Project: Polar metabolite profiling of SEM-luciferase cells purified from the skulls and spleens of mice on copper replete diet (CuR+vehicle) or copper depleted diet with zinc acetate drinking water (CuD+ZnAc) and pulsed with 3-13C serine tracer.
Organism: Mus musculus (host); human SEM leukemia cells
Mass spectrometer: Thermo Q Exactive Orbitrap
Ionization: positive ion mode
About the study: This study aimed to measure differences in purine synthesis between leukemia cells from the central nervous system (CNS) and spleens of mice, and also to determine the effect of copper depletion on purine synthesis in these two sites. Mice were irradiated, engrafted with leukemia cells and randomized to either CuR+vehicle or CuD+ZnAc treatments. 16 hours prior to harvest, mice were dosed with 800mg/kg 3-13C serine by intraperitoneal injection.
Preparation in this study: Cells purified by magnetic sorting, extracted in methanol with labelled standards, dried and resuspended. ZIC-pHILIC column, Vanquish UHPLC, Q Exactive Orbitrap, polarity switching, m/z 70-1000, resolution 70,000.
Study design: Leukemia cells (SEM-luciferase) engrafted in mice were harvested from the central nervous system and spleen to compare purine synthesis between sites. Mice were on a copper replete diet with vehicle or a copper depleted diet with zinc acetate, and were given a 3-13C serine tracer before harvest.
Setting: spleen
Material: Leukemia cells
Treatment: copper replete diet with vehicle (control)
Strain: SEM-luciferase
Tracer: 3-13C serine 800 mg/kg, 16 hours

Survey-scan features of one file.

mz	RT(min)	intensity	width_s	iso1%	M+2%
427.062	11.48	4.1e5	17	-	-
994.285	11.48	3.4e5	14	-	-
259.085	11.48	3.3e5	13	-	-
429.062	11.48	2.6e5	20	-	-
766.900	11.48	2.3e5	54	-	-
844.556	11.48	2.0e5	21	-	-
433.014	11.48	1.7e5	15	-	-
484.087	11.48	1.6e5	12	-	-
724.473	11.48	1.4e5	23	-	-
307.072	11.50	1.6e6	13	25	-
277.094	11.50	1.1e6	13	12	-
168.989	11.50	2.2e5	14	-	-
708.453	11.50	1.2e5	16	-	-
232.077	11.50	1.2e5	15	-	-
240.239	11.50	1.1e5	16	-	-
733.075	11.52	2.2e5	9	-	-
158.128	11.52	1.5e5	15	-	-
184.081	11.52	1.4e5	10	-	-
308.069	11.52	1.1e5	12	-	-
428.059	11.54	1.5e6	20	-	-
616.128	11.54	1.4e6	12	18	-
322.063	11.54	7.5e5	15	-	-
829.061	11.54	2.4e5	30	-	-
669.045	11.54	1.9e5	13	-	-
78.897	11.54	1.1e5	12	-	-
711.093	11.56	9.9e5	12	29	18
410.051	11.56	6.9e5	22	-	-
312.027	11.56	3.7e5	14	-	-
230.061	11.56	1.6e5	14	-	-
114.110	11.56	1.0e5	19	-	-
248.070	11.58	1.0e6	13	-	-
844.388	11.58	2.3e5	6	-	-
409.055	11.58	2.2e5	22	-	-
724.183	11.58	1.7e5	14	-	-
184.080	11.58	1.4e5	32	-	-
823.897	11.58	1.3e5	8	-	-
220.115	11.58	1.1e5	18	-	-
621.034	11.62	5.9e5	43	42	-
271.046	11.62	2.0e5	12	-	-
306.081	11.62	1.4e5	15	-	-
